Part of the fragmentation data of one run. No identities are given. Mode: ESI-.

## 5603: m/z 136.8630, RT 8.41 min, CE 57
{"ions": [[62.2081,4],[66.1106,4],[67.1913,5],[70.9556,4],[75.8068,5],[93.0350,4],[136.8626,100]]}

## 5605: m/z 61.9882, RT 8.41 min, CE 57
{"ions": [[61.9882,100]]}

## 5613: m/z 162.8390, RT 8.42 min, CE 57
{"ions": [[81.0284,3],[84.0691,3],[118.9923,6],[135.0948,4],[162.8391,100]]}

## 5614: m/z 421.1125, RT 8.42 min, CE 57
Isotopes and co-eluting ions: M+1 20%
{"ions": [[59.0140,59],[89.0245,57],[149.0560,53],[179.0566,100],[180.0590,95],[421.1123,70]]}

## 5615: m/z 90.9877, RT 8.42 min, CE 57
{"ions": [[62.6786,76],[63.7531,100],[73.7392,82],[88.3876,77]]}

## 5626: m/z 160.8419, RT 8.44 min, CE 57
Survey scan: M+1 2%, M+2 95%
{"ions": [[80.4582,2],[81.4924,2],[84.3893,2],[92.0887,2],[160.8420,100]]}

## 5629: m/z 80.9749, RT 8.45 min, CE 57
{"ions": [[54.9694,66],[73.2200,71],[78.9589,100]]}

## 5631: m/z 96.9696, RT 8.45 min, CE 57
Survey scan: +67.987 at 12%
{"ions": [[78.9590,100],[96.9696,12]]}

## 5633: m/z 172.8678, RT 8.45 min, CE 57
{"ions": [[59.8928,3],[104.9186,3],[127.8704,5],[128.8780,100],[154.9464,3]]}

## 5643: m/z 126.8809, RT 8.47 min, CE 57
{"ions": [[125.8735,1],[126.8816,9],[126.9049,100],[126.9272,1]]}

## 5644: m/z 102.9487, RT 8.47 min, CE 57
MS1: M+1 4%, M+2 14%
{"ions": [[87.9252,100],[93.5841,58],[95.4968,52]]}

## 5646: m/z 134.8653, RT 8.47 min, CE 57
{"ions": [[75.0088,2],[134.8653,100]]}

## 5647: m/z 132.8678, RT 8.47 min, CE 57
{"ions": [[71.0139,4],[115.0038,5],[132.8678,100]]}

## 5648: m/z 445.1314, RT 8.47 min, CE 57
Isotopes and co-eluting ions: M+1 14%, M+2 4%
{"ions": [[61.9882,100],[68.0971,2],[78.9587,4],[195.7802,2],[395.3736,2]]}

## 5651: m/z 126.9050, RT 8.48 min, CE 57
{"ions": [[126.8826,6],[126.9049,100],[126.9281,2]]}

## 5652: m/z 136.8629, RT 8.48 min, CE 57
{"ions": [[69.8920,2],[78.9588,2],[92.9199,9],[111.1308,2],[136.8627,100]]}

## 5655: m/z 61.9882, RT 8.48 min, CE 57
{"ions": [[61.9882,100]]}

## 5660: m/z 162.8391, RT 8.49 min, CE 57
{"ions": [[91.9706,2],[118.9931,2],[162.8392,100]]}

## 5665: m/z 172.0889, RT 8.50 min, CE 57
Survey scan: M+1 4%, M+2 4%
{"ions": [[51.0397,5],[55.0645,6],[61.9815,19],[63.9624,72],[73.0153,17],[77.9765,65],[79.9574,92],[81.9714,9],[104.0656,60],[105.0716,10],[127.1217,6],[127.8707,7],[127.8806,8],[128.8781,95],[154.0467,12],[172.0887,100]]}

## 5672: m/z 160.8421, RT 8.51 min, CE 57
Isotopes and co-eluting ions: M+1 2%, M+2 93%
{"ions": [[53.1021,1],[65.5094,1],[105.1413,1],[160.8421,100]]}

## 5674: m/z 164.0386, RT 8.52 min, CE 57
{"ions": [[57.0341,25],[63.9623,71],[75.0042,31],[75.0087,61],[76.9702,61],[79.9576,100],[96.9698,49],[100.0403,75],[164.0392,98]]}

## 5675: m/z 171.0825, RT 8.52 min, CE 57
{"ions": [[61.9814,10],[63.0732,3],[63.9624,36],[73.0152,3],[74.9635,3],[77.9764,27],[79.9575,32],[92.9959,3],[103.0591,11],[104.0651,11],[114.0556,10],[125.8721,4],[126.8809,100],[142.9929,4],[171.0822,20]]}

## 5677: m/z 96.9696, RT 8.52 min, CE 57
{"ions": [[78.9591,100],[96.9696,12]]}

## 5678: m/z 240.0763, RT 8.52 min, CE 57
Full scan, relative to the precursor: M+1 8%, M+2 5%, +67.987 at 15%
{"ions": [[50.9173,2],[61.9816,2],[63.9624,9],[68.0529,3],[77.9765,7],[79.9575,11],[104.0654,6],[172.0888,100],[218.9612,5],[240.0763,7]]}

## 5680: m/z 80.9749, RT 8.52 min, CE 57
{"ions": [[56.8959,100],[65.6754,95],[68.5970,87],[70.6294,93],[78.5844,96]]}

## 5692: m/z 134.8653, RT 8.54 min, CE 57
{"ions": [[75.0087,4],[103.8863,1],[134.8653,100]]}

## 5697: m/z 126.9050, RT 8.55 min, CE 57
{"ions": [[91.9737,1],[126.9049,100]]}

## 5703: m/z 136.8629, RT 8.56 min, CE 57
{"ions": [[51.0209,1],[92.9203,2],[129.9686,1],[136.8627,100]]}

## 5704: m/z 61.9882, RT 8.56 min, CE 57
{"ions": [[61.9882,100]]}

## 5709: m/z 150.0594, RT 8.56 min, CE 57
{"ions": [[59.0359,11],[60.0421,10],[73.0155,10],[75.0310,11],[76.0373,16],[87.0645,16],[88.0705,27],[106.1033,30],[111.0532,10],[112.0594,39],[113.0657,21],[128.0544,12],[130.0701,29],[131.0538,18],[131.0763,100],[132.0603,42],[132.0825,55],[133.0668,16]]}

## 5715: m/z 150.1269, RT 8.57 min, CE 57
{"ions": [[59.0359,9],[60.0423,10],[73.0153,7],[75.0310,9],[76.0373,17],[87.0643,17],[88.0706,21],[106.1034,28],[111.0534,13],[112.0595,36],[113.0659,18],[128.0544,13],[130.0701,28],[131.0541,18],[131.0764,100],[132.0604,47],[132.0826,52],[133.0666,16]]}

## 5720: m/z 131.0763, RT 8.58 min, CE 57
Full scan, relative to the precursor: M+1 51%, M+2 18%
{"ions": [[103.0817,12],[112.0593,25],[131.0765,100]]}

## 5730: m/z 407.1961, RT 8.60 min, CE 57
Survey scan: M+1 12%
{"ions": [[78.9592,4],[112.0595,3],[113.0661,2],[130.0698,3],[131.0768,7],[132.0606,3],[132.0827,2],[150.0931,100],[242.0796,3]]}

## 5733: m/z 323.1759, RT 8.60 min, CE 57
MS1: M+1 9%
{"ions": [[78.9592,2],[88.0707,2],[112.0596,4],[113.0658,3],[130.0698,3],[131.0531,3],[131.0764,11],[132.0607,6],[132.0828,6],[150.0932,100],[150.1305,2],[213.9044,2],[323.1756,23]]}

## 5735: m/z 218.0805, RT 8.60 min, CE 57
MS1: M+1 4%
{"ions": [[108.0641,3],[113.0659,4],[131.0766,7],[132.0605,3],[132.0821,4],[150.0931,100],[150.1288,3],[218.0813,4]]}

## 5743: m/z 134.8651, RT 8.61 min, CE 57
{"ions": [[75.0088,3],[134.8653,100]]}

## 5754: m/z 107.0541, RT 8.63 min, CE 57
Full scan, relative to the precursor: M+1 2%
{"ions": [[59.9960,4],[73.0153,68],[75.0310,100],[92.9524,4],[107.0541,51]]}

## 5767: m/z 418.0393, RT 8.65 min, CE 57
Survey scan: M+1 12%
{"ions": [[50.9079,10],[107.0850,12],[110.0246,100],[181.8337,11],[222.0506,12],[240.0516,33],[277.9734,20],[302.0504,39],[381.9830,18]]}

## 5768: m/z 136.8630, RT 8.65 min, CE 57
{"ions": [[53.0075,2],[68.9801,2],[93.0346,2],[136.8627,100]]}

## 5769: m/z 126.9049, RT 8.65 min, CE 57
{"ions": [[78.0095,1],[126.9048,100]]}

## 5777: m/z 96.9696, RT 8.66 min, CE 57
{"ions": [[78.9590,100],[96.9696,11]]}

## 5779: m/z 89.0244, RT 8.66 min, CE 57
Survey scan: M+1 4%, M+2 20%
{"ions": [[50.0372,8],[89.0244,100]]}

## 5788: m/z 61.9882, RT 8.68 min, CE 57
{"ions": [[61.9882,100]]}

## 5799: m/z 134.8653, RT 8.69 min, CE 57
{"ions": [[75.0086,1],[134.8653,100]]}

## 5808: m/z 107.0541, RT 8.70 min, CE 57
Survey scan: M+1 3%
{"ions": [[66.2813,5],[67.3332,5],[73.0153,71],[75.0309,100],[100.2404,6],[104.4112,5],[107.0542,51]]}

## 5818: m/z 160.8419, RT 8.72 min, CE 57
{"ions": [[80.9327,5],[81.9709,4],[84.9162,4],[154.0245,4],[160.8421,100]]}

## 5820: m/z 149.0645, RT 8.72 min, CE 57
{"ions": [[105.0747,100],[130.0473,18],[131.0539,19],[136.1570,5],[149.0643,29]]}

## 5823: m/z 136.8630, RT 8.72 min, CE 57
{"ions": [[50.7158,1],[93.0341,3],[101.6049,1],[106.0490,2],[136.8627,100]]}

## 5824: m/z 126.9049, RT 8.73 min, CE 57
{"ions": [[65.9673,1],[126.9049,100]]}

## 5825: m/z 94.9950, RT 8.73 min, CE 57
{"ions": [[54.1424,13],[83.9943,18],[94.9949,100]]}

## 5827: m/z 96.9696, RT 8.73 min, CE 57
{"ions": [[78.9590,100],[96.9696,12]]}

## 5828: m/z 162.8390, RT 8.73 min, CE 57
{"ions": [[80.0601,14],[92.9955,22],[118.9921,16],[162.8389,100]]}

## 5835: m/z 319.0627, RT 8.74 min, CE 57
{"ions": [[74.9981,8],[78.9590,100],[96.9695,93],[126.8973,9],[150.0680,11],[168.9911,43],[246.9895,9]]}

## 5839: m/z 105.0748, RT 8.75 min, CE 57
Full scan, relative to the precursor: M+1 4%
{"ions": [[62.0133,8],[62.3739,8],[63.0957,7],[78.1677,8],[105.0747,100]]}

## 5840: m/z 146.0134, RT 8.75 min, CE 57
{"ions": [[102.0560,100],[128.0352,38]]}

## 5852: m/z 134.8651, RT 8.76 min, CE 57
{"ions": [[75.0086,2],[134.8653,100]]}

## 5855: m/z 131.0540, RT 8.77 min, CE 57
{"ions": [[70.0300,20],[72.0093,8],[113.0357,16],[114.0198,30],[131.0543,100]]}

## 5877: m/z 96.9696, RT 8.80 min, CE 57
{"ions": [[78.9590,100],[96.9696,13]]}

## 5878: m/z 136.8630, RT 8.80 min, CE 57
{"ions": [[78.9589,1],[92.8668,1],[93.0346,2],[105.0953,1],[136.8627,100]]}

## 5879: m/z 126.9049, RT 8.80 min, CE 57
{"ions": [[98.3575,1],[126.9049,100]]}

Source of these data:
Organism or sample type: Homo sapiens; Rickettsia parkeri
MS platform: Thermo Q Exactive HF hybrid Orbitrap
Sample: treatment: Rickettsia parkeri infection; strain: A549; time: 4 days; material: A549 cells; genotype: Rickettsia parkeri & human
Project: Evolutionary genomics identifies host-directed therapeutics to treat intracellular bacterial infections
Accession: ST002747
